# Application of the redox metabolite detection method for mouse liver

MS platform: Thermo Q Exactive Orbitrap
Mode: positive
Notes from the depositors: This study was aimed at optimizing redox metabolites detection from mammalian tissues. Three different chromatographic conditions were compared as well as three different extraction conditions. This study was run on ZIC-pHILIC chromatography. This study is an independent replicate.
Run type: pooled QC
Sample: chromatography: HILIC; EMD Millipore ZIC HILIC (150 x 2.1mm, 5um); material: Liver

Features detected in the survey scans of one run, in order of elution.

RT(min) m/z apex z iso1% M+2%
13.59 266.914 2.2e4 - - -
13.59 194.175 2.1e4 - - -
13.59 117.102 1.8e4 - - -
13.63 148.025 2.4e4 - - -
13.63 708.487 1.7e4 - - -
13.66 202.069 7.1e4 - - -
13.66 144.102 3.1e4 - - -
13.66 408.272 2.9e4 - - -
13.66 570.457 2.8e4 - - -
13.66 124.059 2.6e4 - - -
13.66 317.149 2.6e4 - - -
13.66 358.980 2.6e4 - - -
13.66 141.066 2.5e4 - - -
13.66 457.158 2.1e4 - - -
13.66 187.133 2.0e4 - - -
13.66 174.001 1.9e4 - - -
13.66 280.983 1.7e4 - - -
13.66 124.041 1.7e4 - - -
13.70 184.073 1.2e5 - - -
13.70 203.053 1.1e5 - - -
13.70 162.112 7.6e4 - - -
13.70 147.076 6.8e4 - - -
13.70 204.123 6.5e4 - - -
13.70 208.118 6.2e4 - - -
13.70 448.290 3.6e4 - - -
13.70 125.038 3.1e4 - - -
13.70 104.107 2.9e4 - - -
13.70 222.113 2.7e4 - - -
13.70 157.122 2.5e4 - - -
13.70 171.959 2.4e4 - - -
13.70 173.154 2.2e4 - - -
13.70 116.002 2.0e4 - - -
13.70 685.202 2.0e4 - - -
13.70 468.389 2.0e4 - - -
13.70 308.279 1.9e4 - - -
13.74 261.121 2.5e4 - - -
13.74 84.044 2.1e4 - - -
13.74 211.952 2.0e4 - - -
13.77 394.352 2.6e4 - - -
13.77 154.086 2.5e4 - - -
13.77 612.181 2.0e4 - - -
13.77 250.891 1.9e4 - - -
13.81 620.436 4.4e4 - - -
13.81 444.331 3.3e4 - - -
13.81 250.051 2.8e4 - - -
13.81 374.063 2.4e4 - - -
13.81 122.060 2.3e4 - - -
13.81 327.253 2.1e4 - - -
13.81 464.143 1.9e4 - - -
13.81 99.055 1.8e4 - - -
13.85 437.345 3.0e4 - - -
13.85 244.190 2.5e4 - - -
13.88 305.268 3.4e4 - - -
13.88 133.097 2.2e4 - - -
13.92 157.170 3.8e4 - - -
13.92 195.974 3.4e4 - - -
13.92 100.024 3.1e4 - - -
13.92 197.154 2.5e4 - - -
13.92 297.058 2.2e4 - - -
13.96 160.076 8.0e4 - - -
13.96 261.946 1.8e4 - - -
13.99 322.295 3.6e4 - - -
13.99 415.211 3.4e4 - - -
13.99 435.300 2.9e4 - - -
13.99 212.986 2.9e4 - - -
13.99 512.415 2.6e4 - - -
13.99 234.149 2.2e4 - - -
13.99 275.258 1.8e4 - - -
14.02 394.352 3.5e4 - - -
14.02 239.932 2.4e4 - - -
14.02 170.118 2.4e4 - - -
14.02 127.112 2.0e4 - - -
14.02 226.097 1.9e4 - - -
14.04 220.919 2.7e4 - - -
14.04 157.122 2.4e4 - - -
14.04 188.129 2.4e4 - - -
14.04 156.102 2.3e4 - - -
14.04 122.096 2.1e4 - - -
14.04 247.226 1.8e4 - - -
14.07 331.016 2.9e4 - - -
14.07 160.181 2.5e4 - - -
14.07 380.337 1.9e4 - - -
14.07 157.086 1.8e4 - - -
14.07 156.991 1.7e4 - - -
14.09 129.102 5.9e4 - - -
14.09 266.078 4.4e4 - - -
14.09 933.345 3.6e4 - - -
14.09 226.086 3.5e4 - - -
14.09 714.809 3.2e4 - - -
14.09 415.042 2.8e4 - - -
14.09 265.044 2.5e4 - - -
14.09 115.075 2.5e4 - - -
14.09 337.033 2.0e4 - - -
14.12 169.095 9.4e4 - - -
14.12 231.069 7.2e4 - - -
14.12 225.052 4.4e4 - - -
14.12 121.040 3.9e4 - - -
14.12 267.112 3.8e4 - - -
14.12 209.075 3.4e4 - - -
14.12 327.078 2.8e4 - - -
